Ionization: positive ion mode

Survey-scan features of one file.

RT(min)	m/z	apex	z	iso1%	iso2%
4.04	177.052	7.1e0	-	-	-
4.05	158.005	2.8e1	-	-	-
4.05	115.964	1.5e1	-	-	-
4.05	156.970	1.2e1	-	-	-
4.07	618.059	4.9e1	-	-	-
4.07	1183.231	2.8e1	-	-	-
4.08	331.551	1.7e1	-	-	-
4.08	100.509	9.9e0	-	-	-
4.08	433.112	2.2e1	-	-	-
4.08	567.827	1.6e1	-	-	-
4.09	186.962	2.4e1	-	-	-
4.09	729.198	1.6e1	-	-	-
4.10	787.222	4.5e1	-	-	-
4.10	1071.103	2.8e1	-	-	-
4.10	481.979	2.6e1	-	-	-
4.10	194.507	1.2e1	-	-	-
4.11	145.936	1.3e1	-	-	-
4.12	111.021	3.5e1	-	-	-
4.13	112.957	1.1e1	-	-	-
4.13	159.968	9.0e0	-	-	-
4.14	691.657	1.1e1	-	-	-
4.16	773.182	2.6e1	-	-	-
4.18	1184.224	4.7e1	-	-	-
4.18	603.101	3.0e1	-	-	-
4.18	331.552	1.9e1	-	-	-
4.18	659.088	1.8e1	-	-	-
4.18	171.992	1.3e1	-	-	-
4.18	143.047	7.1e0	-	-	-
4.19	331.056	2.0e1	-	-	-
4.19	1152.251	1.2e1	-	-	-
4.19	437.990	2.1e1	-	-	-
4.20	114.977	8.4e0	-	-	-
4.22	115.966	1.6e1	-	-	-
4.23	758.210	1.5e1	-	-	-
4.23	100.506	9.0e0	-	-	-
4.24	102.014	1.2e1	-	-	-
4.25	186.958	4.2e1	-	-	-
4.25	145.937	1.5e1	-	-	-
4.25	182.975	1.3e1	-	-	-
4.25	593.137	1.5e1	-	-	-
4.25	303.886	9.1e0	-	-	-
4.25	241.889	7.1e0	-	-	-
4.26	111.518	6.1e0	-	-	-
4.27	158.002	2.7e1	-	-	-
4.29	619.115	2.4e1	-	-	-
4.30	1214.265	1.7e1	-	-	-
4.31	594.148	2.3e1	-	-	-
4.31	593.149	1.4e1	-	-	-
4.32	143.961	1.6e1	-	-	-
4.33	117.935	1.0e1	-	-	-
4.34	611.162	2.8e1	1	29	-
4.34	143.040	6.1e0	-	-	-
4.35	110.020	1.4e1	-	-	-
4.36	115.963	1.2e1	-	-	-
4.36	100.511	1.1e1	-	-	-
4.36	102.016	1.5e1	-	-	-
4.39	741.204	3.0e1	-	-	-
4.39	145.953	1.2e1	-	-	-
4.40	761.578	1.2e1	-	-	-
4.41	756.189	4.2e1	-	-	-
4.41	755.187	3.7e1	-	-	-
4.41	664.067	3.2e1	-	-	-
4.41	376.089	1.1e1	-	-	-
4.41	1434.269	2.7e1	-	-	-
4.41	143.109	1.1e1	-	-	-
4.42	484.254	2.2e1	-	-	-
4.42	1413.375	1.7e1	-	-	-
4.42	666.075	1.4e1	-	-	-
4.43	665.086	3.5e1	-	-	-
4.43	1304.269	2.4e1	-	-	-
4.43	623.727	1.0e1	-	-	-
4.44	647.151	4.7e1	-	-	-
4.44	651.615	2.6e1	-	-	-
4.44	421.065	1.8e1	-	-	-
4.44	657.165	1.8e1	-	-	-
4.45	612.173	1.2e1	-	-	-
4.46	580.183	1.4e1	-	-	-
4.46	235.181	1.1e1	-	-	-
4.47	577.151	2.5e1	-	-	-
4.47	468.237	1.7e1	-	-	-
4.48	139.026	7.1e0	-	-	-
4.49	158.004	2.8e1	-	-	-
4.49	145.934	1.7e1	-	-	-
4.49	112.962	1.4e1	-	-	-
4.49	241.883	1.1e1	-	-	-
4.50	736.735	2.0e1	-	-	-
4.51	115.971	1.5e1	-	-	-
4.51	594.149	8.1e0	-	-	-
4.52	577.140	2.0e1	-	-	-
4.52	115.966	1.9e1	-	-	-
4.52	801.219	4.7e1	-	-	-
4.52	100.510	1.7e1	-	-	-
4.54	653.126	4.8e1	-	-	-
4.54	685.148	4.6e1	-	-	-
4.54	682.133	3.4e1	-	-	-
4.54	332.222	2.7e1	-	-	-
4.54	777.097	1.0e1	-	-	-
4.56	111.019	4.4e1	-	-	-
4.57	280.178	1.5e1	-	-	-
4.57	171.997	1.4e1	-	-	-
4.57	126.960	8.1e0	-	-	-
4.57	141.957	4.2e1	-	-	-
4.58	110.016	1.2e1	-	-	-
4.58	236.942	8.1e0	-	-	-
4.59	609.175	2.9e1	-	-	-
4.59	130.008	1.5e1	-	-	-
4.61	112.960	1.3e1	-	-	-
4.61	117.964	7.1e0	-	-	-
4.62	169.975	1.8e1	-	-	-
4.63	581.151	3.5e1	-	-	-
4.63	163.134	1.8e1	-	-	-
4.63	145.932	1.6e1	-	-	-
4.63	370.243	1.4e1	-	-	-
4.64	139.983	1.1e1	-	-	-
4.65	233.080	1.8e1	-	-	-
4.66	438.003	1.9e1	-	-	-
4.66	117.936	7.1e0	-	-	-
4.67	609.188	2.9e1	-	-	-
4.67	543.191	2.9e1	-	-	-
4.67	505.188	2.4e1	-	-	-
4.68	759.198	3.5e1	-	-	-
4.68	169.980	2.0e1	-	-	-
4.68	102.017	1.3e1	-	-	-
4.68	154.965	8.4e0	-	-	-
4.68	158.002	2.8e1	-	-	-
4.68	610.182	1.3e1	-	-	-
4.69	540.234	2.7e1	-	-	-
4.69	578.156	1.6e1	-	-	-
4.70	111.984	2.8e1	-	-	-
4.70	165.054	1.6e1	-	-	-
4.70	241.886	1.0e1	-	-	-
4.73	115.968	1.7e1	-	-	-
4.74	655.173	2.5e1	-	-	-
4.74	111.987	2.4e1	-	-	-
4.74	831.240	1.7e1	-	-	-
4.74	171.996	1.5e1	-	-	-
4.75	100.506	1.4e1	-	-	-
4.76	186.953	4.3e1	-	-	-
4.76	655.189	3.5e1	-	-	-
4.78	434.016	1.1e1	-	-	-
4.79	965.384	6.1e0	-	-	-
4.79	171.991	1.6e1	-	-	-
4.79	110.018	1.5e1	-	-	-
4.80	156.975	1.4e1	-	-	-
4.81	156.970	1.2e1	-	-	-
4.81	111.518	6.1e0	-	-	-
4.83	186.958	4.4e1	-	-	-
4.83	184.989	1.2e1	-	-	-
4.84	577.160	4.7e1	-	-	-
4.84	758.014	1.8e1	3	118	-
4.85	158.001	2.9e1	-	-	-
4.85	833.206	3.1e1	-	-	-
4.85	815.207	2.5e1	-	-	-
4.86	624.279	1.8e1	-	-	-
4.86	841.126	1.2e1	-	-	-
4.87	147.044	4.6e1	-	-	-
4.87	186.960	3.8e1	-	-	-
4.87	757.197	1.1e1	-	-	-
4.88	1565.315	3.6e1	-	-	-
4.88	1541.408	2.6e1	-	-	-
4.88	398.059	1.2e1	-	-	-
4.88	211.131	1.2e1	-	-	-
4.88	165.057	8.1e0	-	-	-
4.89	649.084	3.9e1	-	-	-
4.89	744.665	1.1e1	-	-	-
4.90	1595.332	4.6e1	1	78	-
4.90	413.563	2.2e1	-	-	-
4.90	158.006	2.8e1	-	-	-
4.91	650.104	1.3e1	-	-	-
4.91	102.016	1.1e1	-	-	-
4.92	657.189	2.4e1	-	-	-
4.93	852.252	1.3e1	-	-	-
4.94	301.073	4.2e1	-	-	-
4.95	117.960	8.1e0	-	-	-
4.96	100.506	1.3e1	-	-	-
4.96	114.968	9.9e0	-	-	-
4.96	117.932	9.2e0	-	-	-
4.96	207.065	2.3e1	-	-	-
4.96	154.992	1.6e1	-	-	-
4.96	625.266	9.4e0	-	-	-
4.97	579.166	3.5e1	-	-	-
4.98	236.936	9.1e0	-	-	-
4.98	685.191	8.1e0	-	-	-
4.98	129.960	6.1e0	-	-	-
4.99	186.957	4.8e1	-	-	-
5.01	671.189	4.4e1	-	-	-
5.01	624.268	2.8e1	-	-	-
5.01	139.989	1.8e1	-	-	-
5.01	126.964	1.2e1	-	-	-
5.02	111.984	2.6e1	-	-	-
5.04	171.995	1.8e1	-	-	-
5.04	130.011	1.6e1	-	-	-
5.04	143.962	1.0e1	-	-	-
5.05	569.309	3.3e1	2	76	-
5.05	209.157	2.2e1	-	-	-
5.06	112.961	1.6e1	-	-	-
5.06	143.041	1.3e1	-	-	-
5.06	111.521	8.1e0	-	-	-
5.06	139.026	8.1e0	-	-	-
5.07	595.174	4.7e1	-	-	-
